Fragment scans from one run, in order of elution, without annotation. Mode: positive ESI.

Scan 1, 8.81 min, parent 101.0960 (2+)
(53.0025,60) (53.0389,12) (55.0545,265) (56.0498,21) (57.0702,999) (58.0654,26) (59.0494,56) (59.0606,387) (60.0446,61)

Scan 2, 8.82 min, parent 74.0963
(74.0600,6) (74.0964,999)

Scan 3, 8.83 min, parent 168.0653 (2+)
(67.0543,12) (72.0808,16) (94.0651,52) (122.0600,110) (123.0997,17) (124.1121,14) (150.0549,999) (150.1276,26) (151.1310,20) (168.0655,796)

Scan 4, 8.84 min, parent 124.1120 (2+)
(68.0496,45) (79.0542,92) (81.0699,186) (82.0651,39) (94.0651,36) (95.0729,58) (96.0807,106) (107.0855,31) (122.0964,36) (124.1121,999)

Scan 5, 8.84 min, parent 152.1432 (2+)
(58.0654,14) (70.0651,18) (84.0807,17) (109.1012,27) (110.0963,20) (122.0963,19) (123.1042,20) (124.1121,16) (150.1277,19) (152.1434,999)

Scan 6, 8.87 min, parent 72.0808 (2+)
(55.0545,12) (57.0576,6) (72.0808,999)

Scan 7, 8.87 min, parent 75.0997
(58.0290,5) (75.0998,999)

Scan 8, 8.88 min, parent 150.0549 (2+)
(67.0543,54) (94.0651,211) (105.0698,38) (106.0651,86) (109.0886,42) (122.0600,183) (122.0964,32) (135.1042,122) (150.0549,999) (168.0655,60)

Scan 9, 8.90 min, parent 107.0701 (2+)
(54.9549,36) (63.0442,150) (79.0541,36) (82.5232,34) (89.0596,999) (91.0542,177) (91.1367,33) (99.0102,34) (104.8097,34) (105.0698,51)

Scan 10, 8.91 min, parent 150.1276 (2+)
(67.0543,53) (94.0651,222) (105.0699,36) (106.0651,77) (109.0886,41) (122.0600,185) (122.0964,32) (135.1042,106) (150.1277,999) (168.0654,60)

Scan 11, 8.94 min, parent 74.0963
(74.0964,999)

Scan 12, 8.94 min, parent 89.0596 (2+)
(58.0290,243) (62.8667,26) (71.0685,61) (72.0443,179) (72.0808,39) (83.6735,30) (89.0597,999) (91.1292,26) (91.6230,54) (96.5326,28)

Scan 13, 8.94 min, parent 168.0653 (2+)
(67.0543,15) (72.0807,14) (94.0651,44) (106.0651,14) (122.0599,107) (123.0995,14) (150.0549,999) (150.1276,20) (151.1309,22) (168.0654,750)

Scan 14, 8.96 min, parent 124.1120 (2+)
(68.0495,47) (79.0542,99) (81.0698,194) (82.0651,55) (83.0603,54) (94.0651,45) (95.0729,62) (96.0807,103) (122.0964,41) (124.1120,999)

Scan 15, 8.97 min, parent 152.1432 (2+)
(70.0652,21) (84.0807,15) (96.0808,17) (109.1011,25) (110.0964,19) (122.0963,20) (123.1042,21) (124.1121,20) (150.1278,19) (152.1433,999)

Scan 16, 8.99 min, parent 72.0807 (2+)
(55.0546,12) (72.0808,999)

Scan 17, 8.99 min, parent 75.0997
(58.0289,8) (75.0998,999)

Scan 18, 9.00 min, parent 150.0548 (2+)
(67.0543,50) (94.0651,224) (105.0699,33) (106.0652,75) (109.0886,47) (122.0601,209) (122.0964,38) (135.1043,116) (150.0550,999) (168.0656,55)

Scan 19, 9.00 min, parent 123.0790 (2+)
(67.0544,11) (80.0495,134) (81.0699,51) (82.0525,999) (95.0855,21) (96.0443,43) (106.0287,11) (123.0804,183)

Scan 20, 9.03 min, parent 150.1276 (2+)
(67.0543,56) (94.0651,227) (105.0699,36) (106.0651,88) (109.0886,41) (122.0600,222) (122.0964,34) (135.1042,100) (150.1277,999) (168.0655,54)

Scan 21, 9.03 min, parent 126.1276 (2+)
(55.0545,26) (56.0498,54) (70.0652,18) (72.0808,25) (81.0699,22) (82.0651,23) (84.0807,60) (97.0886,43) (98.0964,37) (126.1277,999)

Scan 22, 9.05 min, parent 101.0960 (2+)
(53.0025,61) (53.0389,13) (55.0545,263) (56.0498,18) (57.0701,999) (58.0654,24) (59.0494,54) (59.0606,414) (60.0446,69)

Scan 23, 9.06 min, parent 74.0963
(74.0964,999)

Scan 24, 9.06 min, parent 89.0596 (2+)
(58.0290,144) (70.7429,25) (71.0686,95) (72.0444,152) (72.0808,45) (78.0405,28) (81.8070,22) (81.8207,22) (89.0597,999) (106.3309,23)

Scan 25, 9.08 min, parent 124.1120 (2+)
(68.0496,52) (79.0542,99) (81.0699,188) (82.0651,39) (83.0603,52) (94.0651,40) (95.0729,52) (96.0807,98) (122.0964,37) (124.1121,999)

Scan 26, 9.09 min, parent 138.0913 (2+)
(56.0497,6) (96.0442,5) (96.0807,8) (110.0963,11) (121.0885,9) (138.0913,999)

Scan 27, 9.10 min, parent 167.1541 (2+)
(70.0652,27) (72.0808,53) (96.0807,110) (98.0964,40) (112.1120,20) (122.0964,139) (124.1121,88) (135.1042,13) (150.1277,168) (167.1542,999)

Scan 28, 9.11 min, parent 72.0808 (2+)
(55.0545,15) (57.0576,5) (72.0808,999)

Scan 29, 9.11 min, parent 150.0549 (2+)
(67.0543,49) (94.0651,230) (105.0699,26) (106.0651,80) (109.0886,34) (122.0600,206) (122.0963,34) (135.1042,87) (150.0549,999) (168.0654,58)

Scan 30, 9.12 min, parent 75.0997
(58.0290,6) (75.0998,999)

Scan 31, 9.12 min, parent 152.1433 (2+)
(70.0652,22) (96.0807,14) (108.0807,13) (109.1011,26) (110.0965,21) (122.0964,20) (123.1042,21) (124.1121,20) (150.1279,19) (152.1434,999)

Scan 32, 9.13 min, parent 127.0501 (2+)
(56.0498,24) (58.0654,16) (72.0808,142) (82.0287,11) (82.0651,13) (84.0444,64) (84.0808,108) (109.0396,56) (110.0236,205) (127.0502,999)

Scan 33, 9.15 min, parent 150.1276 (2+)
(67.0544,62) (94.0651,275) (105.0700,32) (106.0651,98) (109.0886,53) (122.0600,228) (122.0965,40) (135.1043,107) (150.1278,999) (168.0656,75)

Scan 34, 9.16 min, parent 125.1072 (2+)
(55.0545,16) (70.0652,23) (82.0651,27) (82.0732,17) (84.0808,176) (96.0808,24) (97.0760,47) (108.0807,32) (110.0837,17) (125.1074,999)

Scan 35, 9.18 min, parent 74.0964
(74.0600,6) (74.0964,999)

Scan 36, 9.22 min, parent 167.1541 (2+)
(70.0652,31) (72.0808,54) (96.0807,115) (98.0964,40) (112.1120,18) (122.0964,150) (124.1120,83) (150.0548,17) (150.1277,175) (167.1542,999)

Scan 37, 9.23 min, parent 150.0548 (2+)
(67.0543,47) (94.0650,200) (105.0698,26) (106.0651,84) (109.0885,33) (122.0599,205) (122.0963,26) (135.1041,72) (150.0549,999) (168.0654,64)

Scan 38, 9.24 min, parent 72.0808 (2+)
(55.0545,14) (57.0576,6) (72.0808,999)

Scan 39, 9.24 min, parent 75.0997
(58.0290,6) (75.0998,999)

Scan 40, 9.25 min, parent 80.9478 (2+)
(53.0389,225) (54.0342,999) (79.0542,144) (80.9479,380)

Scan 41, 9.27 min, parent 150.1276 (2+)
(67.0543,84) (94.0651,342) (105.0698,37) (106.0651,115) (109.0885,50) (122.0600,299) (122.0964,32) (135.1042,88) (150.1277,999) (168.0654,80)

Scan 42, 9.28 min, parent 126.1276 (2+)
(55.0545,28) (56.0498,53) (70.0651,21) (72.0807,29) (81.0698,24) (82.0651,29) (84.0807,72) (97.0885,44) (98.0964,42) (126.1277,999)

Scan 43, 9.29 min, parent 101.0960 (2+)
(53.0025,54) (53.0389,16) (55.0545,248) (56.0498,16) (57.0701,999) (58.0654,23) (59.0606,445) (60.0446,57)

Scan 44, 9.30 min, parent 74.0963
(74.0600,7) (74.0964,999)

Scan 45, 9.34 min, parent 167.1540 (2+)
(70.0652,35) (72.0808,46) (81.0698,19) (96.0807,113) (98.0964,35) (112.1120,19) (122.0964,149) (124.1121,84) (150.1277,165) (167.1543,999)

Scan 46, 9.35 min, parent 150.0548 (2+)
(67.0543,54) (94.0651,209) (105.0699,30) (106.0651,78) (109.0886,35) (122.0600,205) (122.0964,24) (135.1042,82) (150.0550,999) (168.0654,53)

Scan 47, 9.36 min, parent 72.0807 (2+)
(55.0545,17) (57.0575,7) (72.0808,999)

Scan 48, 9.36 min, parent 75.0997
(75.0553,6) (75.0998,999)

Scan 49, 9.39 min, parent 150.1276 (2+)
(67.0543,59) (94.0651,257) (105.0699,38) (106.0651,99) (109.0886,54) (122.0600,221) (122.0965,37) (135.1042,98) (150.1277,999) (168.0655,73)

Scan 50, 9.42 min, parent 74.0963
(74.0600,8) (74.0964,999)

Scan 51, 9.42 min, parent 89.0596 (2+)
(53.6822,25) (58.0289,163) (71.0684,37) (72.0444,126) (72.0807,107) (84.5920,30) (89.0596,999) (91.6232,35) (91.9579,25) (104.4133,29)

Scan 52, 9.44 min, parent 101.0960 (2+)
(53.0026,61) (53.0390,10) (55.0546,253) (56.0498,11) (57.0702,999) (58.0653,17) (59.0606,407) (60.0446,60)

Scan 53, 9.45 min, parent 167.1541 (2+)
(70.0652,27) (72.0808,46) (81.0699,14) (96.0807,109) (98.0964,30) (122.0964,132) (124.1121,79) (126.1278,15) (150.1277,157) (167.1543,999)

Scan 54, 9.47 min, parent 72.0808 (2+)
(55.0545,20) (57.0576,7) (72.0808,999)

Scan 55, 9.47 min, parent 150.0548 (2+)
(67.0543,58) (94.0651,226) (105.0699,37) (106.0651,92) (109.0886,54) (122.0600,188) (122.0964,39) (135.1042,116) (150.0550,999) (168.0655,62)

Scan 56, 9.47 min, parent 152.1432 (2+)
(96.0807,15) (107.0855,16) (109.1013,23) (110.0965,21) (122.0963,19) (123.1040,22) (124.0757,15) (124.1123,15) (150.1278,18) (152.1434,999)

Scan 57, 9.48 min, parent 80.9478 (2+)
(53.0389,154) (54.0342,999) (79.0542,198) (80.9479,479) (89.6050,10)

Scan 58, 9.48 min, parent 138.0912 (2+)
(96.0443,6) (96.0807,6) (110.0963,10) (138.0914,999)

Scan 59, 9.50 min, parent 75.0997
(75.0553,7) (75.0634,6) (75.0998,999)

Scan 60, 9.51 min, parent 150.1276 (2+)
(67.0543,39) (94.0651,176) (105.0699,37) (106.0651,71) (109.0886,50) (122.0600,152) (122.0964,33) (135.1042,93) (150.1277,999) (168.0654,39)

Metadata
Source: Mus musculus
Acquired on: Thermo Exactive Plus Orbitrap
Sample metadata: genotype: wild type; treatment: cystine starvation; material: bone marrow-derived macrophages; time: 9 h; method: HILIC, positive mode; chromatography: HILIC; XBridge BEH Amide (150 x 2.1mm, 2.5um)
Data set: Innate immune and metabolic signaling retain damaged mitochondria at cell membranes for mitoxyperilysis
